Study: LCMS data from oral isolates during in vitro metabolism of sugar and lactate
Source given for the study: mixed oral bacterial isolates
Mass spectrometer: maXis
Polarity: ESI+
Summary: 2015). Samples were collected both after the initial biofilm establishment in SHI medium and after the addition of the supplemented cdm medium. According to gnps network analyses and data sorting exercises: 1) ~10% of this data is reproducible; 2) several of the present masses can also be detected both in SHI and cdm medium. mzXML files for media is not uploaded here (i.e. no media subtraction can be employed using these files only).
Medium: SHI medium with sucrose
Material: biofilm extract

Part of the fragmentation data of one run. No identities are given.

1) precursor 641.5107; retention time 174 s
477.872/999
368.837/907
219.048/657
515.685/579
555.743/579
307.140/565
281.034/539
453.064/539
358.070/526
493.820/513
299.014/486
635.468/473
611.073/355
633.480/355
602.665/315

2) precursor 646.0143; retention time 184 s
644.009/999
312.205/132
577.728/119
643.789/114
389.917/92
525.759/87
400.878/82
503.881/73
571.866/73
444.138/67
585.056/67
644.177/62
218.904/59
593.646/51
628.263/49
609.084/44

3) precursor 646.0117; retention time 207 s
644.013/999
644.083/132
643.532/87
436.792/80
352.701/74
565.032/74
466.847/71
520.127/64
575.637/61
363.387/58
584.903/58
458.130/57
573.074/57
568.610/54
644.268/54
311.257/53
610.695/44
336.966/43
359.882/42
568.127/40

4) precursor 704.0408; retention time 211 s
644.012/999
645.011/190
554.932/136
314.944/127
644.091/108
307.136/98
537.871/98
356.800/90
281.054/88
272.013/85
464.895/83
335.129/81
305.317/79
485.936/77
299.080/73
370.940/71
647.527/69
514.868/67
587.733/67
646.763/65
649.886/60
700.318/58
568.463/56
646.574/54

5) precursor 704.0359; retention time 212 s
644.009/999
645.023/178
570.707/102
487.691/98
284.889/97
234.998/93
398.862/90
644.077/86
529.728/83
644.127/83
377.295/81
390.899/79
454.801/79
508.766/74
519.697/74
662.028/72
480.344/67
530.781/67
533.592/67
268.924/66
328.766/64
389.144/59
537.995/55
646.007/53
491.738/45
637.114/45

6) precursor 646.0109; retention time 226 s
644.008/999
395.985/107
478.789/98
382.903/88
590.807/88
644.100/88
287.944/82
310.931/81
326.147/81
300.835/79
236.900/77
489.264/77
457.135/75
327.045/74
392.800/74
188.022/65
436.783/63
554.820/61
373.767/60
262.911/54
354.151/54
380.887/54
316.827/53
607.952/51
323.063/49
440.835/49
621.500/47
625.431/47
580.670/44
306.938/42
558.131/40

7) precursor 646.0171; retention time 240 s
644.009/999
560.755/126
429.750/104
373.102/94
641.320/90
642.499/89
526.772/84
370.094/82
367.422/80
428.934/77
565.732/77
638.419/69
639.665/69
641.260/69
555.143/67
383.845/64
576.701/64
581.821/62
445.132/54
646.020/54
296.890/51
401.710/51
566.867/51
314.873/49
450.879/49
612.878/49

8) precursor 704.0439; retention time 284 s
644.010/999
645.007/177
357.059/148
643.925/123
644.122/123
454.847/121
521.361/121
183.907/111
668.298/103
474.900/99
644.803/99
346.113/97
247.014/92
501.029/90
648.407/90
576.696/86
307.195/82
479.747/82
285.967/80
558.788/78
266.997/76
450.706/74
526.621/70
633.015/68
648.751/68
504.751/64
573.055/64
475.988/60
174.872/58
429.074/47

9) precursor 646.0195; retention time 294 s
644.011/999
331.840/109
494.753/109
556.938/107
410.793/105
436.866/103
448.809/98
560.971/96
646.014/88
642.599/86
550.824/81
576.548/81
355.083/79
644.122/79
644.389/58
243.062/53
318.868/51
585.451/51
641.103/46
643.930/40

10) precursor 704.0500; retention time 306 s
644.009/999
280.951/199
483.132/167
294.829/157
485.801/146
201.049/135
644.189/135
316.813/128
621.649/128
644.997/125
267.131/104
385.100/101
644.135/101
502.009/98
630.967/98
646.005/96
306.757/93
615.765/93
645.035/90
542.783/88
646.056/88
416.818/85
578.111/82
605.704/82
517.890/80
573.565/80
529.774/77
542.852/77
258.066/74
648.154/69
606.762/61
644.602/61
645.320/42

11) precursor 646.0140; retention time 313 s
644.010/999
646.016/241
256.825/92
451.230/85
332.876/77
354.315/77
541.671/77
324.745/69
458.815/69
589.846/63
347.916/60
409.006/56
405.316/55
601.855/55
532.912/52
259.922/50
625.073/50
528.882/49
468.855/44
228.897/42
558.643/42

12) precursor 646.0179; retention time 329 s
644.012/999
561.583/137
579.837/112
381.003/101
442.795/94
296.846/86
428.395/83
283.084/80
644.127/80
247.057/78
526.612/76
180.065/73
342.877/72
416.822/72
475.065/72
462.143/67
494.886/67
392.804/64
376.859/61
300.894/59
351.105/59
509.726/58
536.198/58
524.985/56
393.328/55
455.997/50
532.871/48
644.182/48
46.913/44
334.881/42
442.878/42
640.937/42
640.444/41

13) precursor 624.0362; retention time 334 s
622.031/999
540.004/130
477.991/96
393.967/74
475.994/58
558.015/50
455.989/48
624.031/44
415.970/41

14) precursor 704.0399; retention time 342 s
644.012/999
646.010/168
561.254/131
371.093/115
285.003/111
644.102/108
668.201/106
359.019/100
141.060/97
490.813/97
226.941/95
438.451/93
602.046/89
667.893/78
447.089/77
683.929/77
448.902/73
474.848/73
645.013/71
562.724/69
360.694/67
407.821/67
349.866/64
636.938/64
432.846/62
455.993/62
457.684/58
458.811/57
280.801/53
644.818/49
416.851/47
453.162/42

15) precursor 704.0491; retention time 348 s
644.011/999
430.706/134
558.291/117
368.994/98
552.510/93
321.019/83
610.557/83
258.862/76
430.921/76
645.015/74
642.216/72
651.712/68
653.383/68
649.071/59
644.117/55
648.812/55
601.709/53
524.917/45

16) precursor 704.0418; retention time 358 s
644.009/999
644.998/301
645.027/218
167.049/150
386.865/134
206.823/128
395.072/117
225.052/107
247.064/107
372.135/99
430.083/99
180.903/97
252.938/97
634.287/97
331.221/95
429.082/93
307.042/91
611.614/91
647.926/91
644.085/80
666.932/80
646.030/78
517.076/76
504.653/72
666.578/70
682.796/66
531.051/64
662.934/56
579.799/54
586.495/54
359.249/49
430.141/47
652.829/47

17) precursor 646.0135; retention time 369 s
644.012/999
575.394/142
644.074/142
306.743/138
646.011/132
495.983/125
564.668/123
511.877/119
329.021/117
338.748/117
628.866/94
642.861/91
374.810/89
382.950/89
611.771/87
477.134/85
520.839/85
337.097/79
514.746/79
379.023/77
526.767/77
398.870/70
591.696/70
597.897/70
584.975/68
262.147/66
500.789/66
353.007/64
503.863/64
511.621/64
327.171/62
492.602/57
601.504/53
506.853/51
634.687/49
635.534/49

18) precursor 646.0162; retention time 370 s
644.011/999
644.095/204
195.982/109
435.891/99
447.009/99
447.829/99
169.999/97
538.826/97
584.706/93
448.990/91
246.018/87
551.664/87
603.021/87
546.894/86
389.187/84
492.845/78
226.067/76
553.047/74
564.139/74
353.018/70
545.064/70
414.374/68
323.221/64
342.929/64
228.949/62
550.712/60
565.420/54
391.792/47

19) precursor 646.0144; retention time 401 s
644.014/999
188.937/107
252.072/93
644.132/90
301.971/85
646.020/83
605.078/82
162.011/80
542.829/75
556.587/74
482.525/71
362.800/68
490.535/65
587.040/65
322.760/61
231.056/55
595.697/55
607.335/54
585.711/52
517.293/50
321.832/49
437.931/47
490.777/47
548.666/44
583.980/41

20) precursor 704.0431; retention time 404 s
644.011/999
115.034/159
635.714/154
645.015/152
295.088/135
250.815/122
288.126/113
506.133/111
579.029/109
585.567/104
498.656/102
213.026/100
320.685/100
551.776/96
577.136/96
646.035/96
384.094/91
478.994/91
570.607/89
648.453/89
319.053/87
398.815/87
445.128/87
470.940/87
492.889/85
326.740/82
627.118/80
286.041/78
308.755/78
497.033/78
280.857/76
638.946/76
560.670/65
624.761/65
644.717/65
251.870/63

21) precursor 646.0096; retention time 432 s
644.007/999
391.910/125
570.916/119
226.935/116
345.972/110
602.021/99
111.040/95
415.909/93
154.000/91
603.075/91
499.949/85
327.858/83
624.999/82
580.000/80
646.012/80
561.720/78
386.865/70
476.860/70
613.971/70
597.975/68
421.686/64
381.019/63
529.792/63
386.775/59
538.738/57
585.023/55
605.733/55
628.522/53
626.973/51
642.609/51

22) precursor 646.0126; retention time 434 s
644.009/999
608.981/181
644.131/110
178.123/98
456.175/96
369.994/86
643.827/86
191.112/83
602.021/81
576.935/79
587.010/74
480.583/71
563.129/71
602.787/68
632.010/68
290.913/64
304.966/64
643.703/64
527.004/61
507.999/59
646.013/56
375.020/54
624.884/52
349.040/49
607.500/49
643.567/49
399.231/46
508.980/44
583.010/44
635.037/41

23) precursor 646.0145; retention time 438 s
644.004/999
348.944/110
285.013/96
508.707/96
358.206/94
470.018/92
604.687/92
232.124/90
254.937/89
298.815/82
390.840/80
536.751/80
646.008/80
142.943/78
562.931/78
607.447/76
603.964/69
457.331/67
610.837/67
625.053/67
643.582/66
261.093/62
362.667/60
547.763/60
376.319/55
558.704/53
624.005/48
626.207/48
640.776/48
433.218/41

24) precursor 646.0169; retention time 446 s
644.009/999
414.719/102
384.188/101
506.808/101
304.859/99
160.965/97
269.044/92
373.068/90
340.940/88
566.924/86
635.098/86
548.490/85
644.198/85
388.890/83
474.879/81
644.158/78
350.930/76
589.195/76
546.582/74
545.872/72
434.779/71
587.059/71
560.110/69
621.530/69
250.997/67
445.027/67
473.723/65
549.663/65
617.207/65
492.902/64
628.602/62
572.694/58
580.666/53
630.338/49
386.811/48
497.410/48

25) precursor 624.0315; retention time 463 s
622.029/999
477.988/109
540.006/102
558.015/85
475.989/81
393.971/61
413.977/55

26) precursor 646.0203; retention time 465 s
644.011/999
584.038/125
407.235/118
245.906/103
132.963/101
358.918/99
642.816/99
248.911/95
429.115/95
615.775/95
534.005/86
223.044/84
484.732/84
644.142/81
606.091/73
318.191/72
603.022/70
325.903/66
483.097/66
540.645/62
164.039/57
586.900/57
561.226/55
419.961/50
482.896/50
338.719/44
206.083/42
476.873/42

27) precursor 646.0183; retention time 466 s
644.013/999
245.059/108
608.036/101
384.874/96
560.722/87
644.283/81
646.009/81
569.630/71
604.072/69
644.516/66
518.117/62
582.497/60
476.301/56
588.939/56
629.635/56
596.712/54
581.994/53
641.391/53
542.015/50
633.817/47
392.757/45
560.811/41
562.922/41

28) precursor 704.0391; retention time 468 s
644.011/999
141.918/119
232.991/119
425.516/111
184.067/109
644.104/105
241.095/103
566.990/91
578.794/87
632.966/86
660.899/84
277.867/82
645.007/82
664.998/78
669.934/78
662.980/72
684.033/72
517.691/70
623.008/70
589.556/68
631.516/68
665.045/66
537.295/64
327.157/60
411.406/60
563.539/60
643.517/58
490.901/54
605.695/54
624.761/52
647.154/51
690.981/49
523.128/45
622.175/45
643.789/45

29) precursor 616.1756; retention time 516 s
557.163/999
616.175/898
558.169/507
555.166/244
555.199/153
521.756/144
441.946/140
498.147/135
524.033/124
602.260/122
210.815/113
360.233/113
233.179/110
541.722/110
155.925/108
590.043/108
172.851/106
570.687/104
293.216/101
558.412/101
456.944/99
540.007/99
395.965/95
559.166/95
442.736/90
303.884/88
316.862/88
499.131/88
360.286/86
435.048/86
438.992/83
477.993/83
404.128/81
462.027/81
556.170/81
485.739/74

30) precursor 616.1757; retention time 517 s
616.175/999
557.162/985
558.167/482
559.164/254
558.267/185
498.152/173
480.422/171
331.967/166
476.001/159
466.688/147
577.093/147
555.155/140
557.245/138
543.074/135
432.494/133
543.148/133
556.047/126
614.167/123
462.066/121
489.989/121
555.245/121
556.708/119
496.151/116
540.018/116
415.994/114
559.014/114
499.158/112
298.942/109
580.799/109
416.948/107
421.400/104
402.834/102
601.161/100
378.443/97
548.475/97
560.683/97

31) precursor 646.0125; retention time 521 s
644.010/999
306.019/165
431.804/133
563.289/133
588.683/130
502.124/126
646.013/126
625.854/121
468.889/114
576.873/114
484.251/112
497.786/110
604.946/110
643.612/103
330.238/101
620.584/101
310.010/96
330.816/96
546.638/96
632.690/94
316.006/91
331.235/89
352.260/89
572.070/89
281.140/80
341.814/80
390.954/80
356.804/73
349.962/71
643.557/71
577.140/62
96.095/59

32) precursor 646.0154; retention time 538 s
644.011/999
144.999/175
507.095/173
590.715/132
533.900/120
221.041/116
443.737/107
625.228/104
274.883/102
549.999/102
585.081/91
363.770/86
536.802/86
331.210/79
631.157/79
533.932/77
536.429/75
422.115/68
528.027/64
538.738/52
580.934/52

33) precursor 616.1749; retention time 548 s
616.175/999
557.161/635
558.164/404
614.172/183
498.150/122
322.713/119
556.892/104
146.898/99
277.956/91
452.075/88
239.237/85
557.227/84
601.144/84
418.801/81
335.832/79
336.794/79
357.146/79
499.168/76
559.170/76
261.041/74
272.925/74
475.983/74
390.860/73
251.136/71
145.008/70
592.988/68
555.154/65
556.163/65
585.947/65
348.146/63
496.146/63
480.283/60
558.037/60
555.664/57
556.803/57
557.610/57

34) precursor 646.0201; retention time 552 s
644.012/999
341.054/121
269.132/97
523.474/96
536.143/96
643.401/96
200.064/86
491.301/78
552.925/72
646.020/70
363.754/69
477.690/69
644.097/67
491.381/64
142.940/61
456.923/61
132.981/57
274.975/57
589.267/54
565.093/53
416.940/49
525.322/48
570.147/48
617.167/45
534.625/41
603.934/41

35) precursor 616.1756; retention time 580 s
616.173/999
557.161/515
558.164/203
132.082/107
431.808/101
557.242/99
444.843/96
390.773/95
614.176/92
490.170/89
348.361/86
253.773/84
443.841/84
287.037/81
448.894/80
357.075/78
498.039/77
312.202/75
498.157/75
572.984/75
189.090/74
117.088/72
558.230/72
512.040/71
555.161/66
556.179/65
396.840/63
489.690/63
450.943/62
559.193/57
502.949/56
557.079/56
196.857/54
556.385/53
475.104/51
525.058/50

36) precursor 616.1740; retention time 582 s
616.174/999
557.161/859
558.167/298
555.178/168
337.119/124
559.158/117
543.144/114
538.037/109
478.198/98
539.996/96
556.671/88
614.187/88
165.089/84
211.087/84
558.016/82
390.801/81
478.011/79
290.076/77
386.322/77
405.320/77
570.180/77
291.952/74
602.138/74
607.991/74
322.967/70
275.015/67
556.193/67
499.140/63
225.058/61
356.782/60
498.154/60
561.527/56
247.921/54
499.260/53
384.964/51
271.067/44

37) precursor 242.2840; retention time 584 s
242.283/999
201.198/117
131.973/95
225.178/90
127.034/85
175.045/83
235.037/80
215.054/78
152.819/76
217.102/75
148.990/71

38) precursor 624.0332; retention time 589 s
622.029/999
540.006/151
393.971/69
455.985/66
477.989/66
415.972/51
558.018/41

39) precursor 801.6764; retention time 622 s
184.072/999
801.682/193
677.948/123
542.672/121
638.625/116
337.816/102
282.305/101
428.156/101
736.978/101
185.077/99
608.045/99
264.270/97
193.898/95
252.270/95
267.056/95
230.857/88
269.922/87
282.282/83
664.824/80
616.172/75
603.588/73
617.189/69
520.617/66
590.600/66
518.085/64
595.096/62
609.031/62
782.644/62
532.738/59
767.707/55
799.680/55
620.596/54
782.705/54
602.978/52
186.041/50
799.832/49

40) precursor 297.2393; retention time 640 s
297.238/999
161.134/161
165.166/145
252.189/140
180.150/138
211.096/138
245.847/131
173.013/126
154.880/122
225.885/117
263.249/105
160.856/103
273.892/103
259.156/101
295.259/98
257.253/96
273.849/96
249.168/91
243.884/87
277.940/77
240.808/68
